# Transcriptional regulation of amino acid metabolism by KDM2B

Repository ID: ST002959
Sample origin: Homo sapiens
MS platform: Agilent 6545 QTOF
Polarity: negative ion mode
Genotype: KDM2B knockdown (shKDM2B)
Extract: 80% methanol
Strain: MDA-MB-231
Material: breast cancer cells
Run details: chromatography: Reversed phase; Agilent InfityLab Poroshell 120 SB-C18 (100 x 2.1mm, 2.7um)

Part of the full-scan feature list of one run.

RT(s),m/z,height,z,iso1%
5,188.9065,5.3e4,-,-
6,205.8387,2.1e5,1,2
6,201.8009,1.8e5,-,-
6,221.8511,1.5e5,-,-
6,223.8483,1.3e5,-,-
6,193.8147,9.7e4,-,-
6,180.8985,8.6e4,-,-
6,209.8328,7.5e4,-,-
6,225.8454,4.1e4,-,-
6,265.8588,3.9e4,-,-
6,136.9085,3.9e4,-,-
6,220.8547,3.7e4,-,-
6,267.8559,3.7e4,1,21
6,217.8649,3.5e4,-,-
6,231.8788,3.3e4,1,14
7,233.1539,8.0e4,1,17
8,127.0134,3.4e4,-,-
9,126.9998,3.7e4,-,-
10,163.0045,5.4e4,-,-
13,162.9850,6.4e4,-,-
31,162.9850,6.7e4,-,-
32,163.0044,5.2e4,-,-
33,189.0205,1.8e5,-,-
37,219.0310,5.4e4,-,-
40,135.0284,2.6e5,-,-
40,126.9999,3.6e4,-,-
42,188.0238,4.8e4,-,-
43,151.0598,4.2e4,-,-
45,205.0516,7.3e4,-,-
50,146.9373,2.0e5,-,-
51,106.0212,6.1e4,-,-
51,162.9850,6.4e4,-,-
55,197.0656,5.0e4,-,-
56,163.0044,5.0e4,-,-
56,231.9312,4.8e4,-,-
57,178.9768,2.9e5,1,4
57,206.9721,2.1e5,-,-
57,409.2668,9.7e4,1,23
57,174.0445,9.0e4,-,-
57,104.0193,6.5e4,-,-
57,222.9839,6.1e4,-,-
58,352.2089,2.2e5,1,14
58,644.2757,2.1e5,1,28
58,626.2641,7.8e4,1,27
58,342.1797,6.2e4,-,-
58,634.2464,3.6e4,1,27
59,166.9233,1.6e5,-,-
59,138.9198,1.1e5,1,15
59,122.9506,5.6e4,-,-
59,152.9771,5.6e4,-,-
59,191.9453,4.4e4,-,-
59,209.0271,3.8e4,-,-
59,288.0621,3.4e4,-,-
60,172.8287,1.6e5,1,11
60,163.0410,6.2e4,-,-
60,320.8863,5.6e4,-,-
60,215.8679,4.9e4,-,-
60,420.1844,4.0e4,-,-
60,252.9008,3.9e4,-,-
60,304.9154,2.7e5,-,-
60,418.8947,2.6e5,1,17
60,278.9073,2.5e5,1,13
60,146.9598,2.1e5,-,-
60,244.9634,1.7e5,1,25
60,154.9317,1.6e5,-,-
60,302.9693,1.5e5,-,-
60,234.9770,1.5e5,-,-
60,312.9034,1.3e5,-,-
60,200.9188,1.3e5,-,-
60,532.8748,1.2e5,-,-
60,518.8951,1.1e5,-,-
60,501.9213,1.1e5,-,-
60,314.8999,1.1e5,-,-
60,392.8871,9.9e4,1,34
60,136.8710,9.7e4,-,-
60,276.9538,9.5e4,-,-
60,376.9099,9.4e4,-,-
60,249.0098,9.0e4,-,-
60,202.9177,8.8e4,-,-
60,316.8980,7.5e4,-,-
60,156.9286,7.0e4,-,-
60,134.8737,6.9e4,-,-
60,322.9413,6.6e4,1,33
60,186.9724,6.3e4,-,-
60,210.9493,6.1e4,-,-
60,292.9295,6.1e4,-,-
60,428.8806,5.6e4,-,-
60,225.8964,5.5e4,-,-
60,259.0475,4.9e4,-,-
60,434.8673,4.4e4,-,-
60,390.9346,4.4e4,-,-
60,328.8801,4.3e4,-,-
60,694.2378,4.1e4,-,-
60,406.9104,3.6e4,-,-
60,348.9575,3.6e4,-,-
62,606.8787,1.9e5,-,-
62,392.9520,2.6e5,-,-
62,240.9938,2.2e5,-,-
62,394.8908,1.4e5,-,-
62,404.8812,1.2e5,-,-
62,676.8729,1.1e5,-,-
62,129.9745,1.1e5,-,-
62,764.8484,1.0e5,-,-
63,906.8407,2.8e5,-,-
63,786.8407,2.7e5,1,50
63,308.9810,2.5e5,-,-
63,714.3759,2.0e5,-,-
63,442.8942,1.9e5,-,-
63,854.8278,1.8e5,-,-
63,374.9061,1.8e5,-,-
63,510.8813,1.5e5,-,-
63,772.8663,1.3e5,-,-
63,812.8492,1.3e5,-,-
63,804.8595,1.3e5,-,-
63,236.9598,1.1e5,-,-
63,744.8607,9.4e4,-,-
64,917.8383,3.1e5,-,-
64,857.8379,2.7e5,-,-
64,951.8307,2.5e5,1,42
64,611.8941,2.3e5,-,-
64,653.8760,2.3e5,-,-
64,823.8455,2.2e5,1,52
64,782.3630,1.9e5,2,62
64,748.3711,1.8e5,2,112
64,985.8228,1.8e5,-,-
64,816.3570,1.8e5,2,85
64,925.8261,1.8e5,-,-
64,790.3524,1.5e5,-,-
64,637.8966,1.3e5,-,-
64,695.8563,1.2e5,-,-
64,688.3716,1.2e5,-,-
64,646.3904,1.2e5,-,-
64,722.3636,1.1e5,-,-
64,918.3398,1.0e5,-,-
64,646.8573,9.6e4,-,-
64,899.8203,8.1e4,-,-
65,686.8959,3.0e5,-,-
65,754.8841,2.9e5,-,-
65,1012.7934,2.4e5,-,-
65,1106.7888,2.2e5,-,-
65,680.3818,1.9e5,-,-
65,774.8399,1.8e5,-,-
65,1155.7932,1.8e5,-,-
65,763.8455,1.4e5,-,-
65,963.8319,1.4e5,-,-
65,878.8263,1.3e5,-,-
65,869.8356,1.3e5,-,-
65,196.9463,1.2e5,-,-
65,971.8159,1.2e5,-,-
65,773.8712,1.2e5,-,-
65,1061.8000,9.8e4,-,-
65,945.8132,8.3e4,1,93
65,923.8189,7.8e4,-,-
65,933.8128,6.8e4,-,-
65,1130.7851,6.7e4,-,-
67,172.9403,2.9e5,-,-
68,527.6586,2.7e5,-,-
68,409.7437,1.5e5,-,-
69,585.6163,1.9e5,-,-
70,662.5423,2.1e5,-,-
70,658.5545,2.0e5,-,-
70,579.5925,1.8e5,-,-
70,661.5361,1.8e5,-,-
70,673.5528,1.5e5,-,-
71,380.7407,3.1e5,-,-
71,814.3915,3.0e5,-,-
71,720.4968,2.9e5,-,-
71,521.6338,2.8e5,-,-
71,495.6506,2.8e5,-,-
71,684.5426,2.8e5,-,-
71,609.5717,2.7e5,-,-
71,718.5049,2.6e5,-,-
71,808.4003,2.6e5,-,-
71,700.5356,2.6e5,-,-
71,659.5367,2.6e5,-,-
71,414.7356,2.6e5,-,-
71,492.6554,2.5e5,-,-
71,405.7169,2.4e5,-,-
71,612.5669,2.3e5,-,-
71,727.4854,2.3e5,-,-
71,647.5302,2.3e5,-,-
71,524.6620,2.2e5,-,-
71,689.5160,2.2e5,-,-
71,719.4959,2.2e5,-,-
71,600.5931,2.1e5,-,-
71,583.5885,2.1e5,-,-
71,407.7130,2.0e5,-,-
71,738.4612,2.0e5,-,-
71,728.4807,2.0e5,-,-
71,747.4808,2.0e5,-,-
71,729.4811,1.9e5,-,-
71,496.6501,1.9e5,-,-
71,856.4254,1.8e5,-,-
71,463.6753,1.7e5,-,-
71,778.4539,1.6e5,-,-
71,735.4675,1.6e5,-,-
71,349.7639,1.5e5,-,-
71,639.5486,1.3e5,-,-
71,854.4259,1.2e5,-,-
71,548.6404,1.1e5,-,-
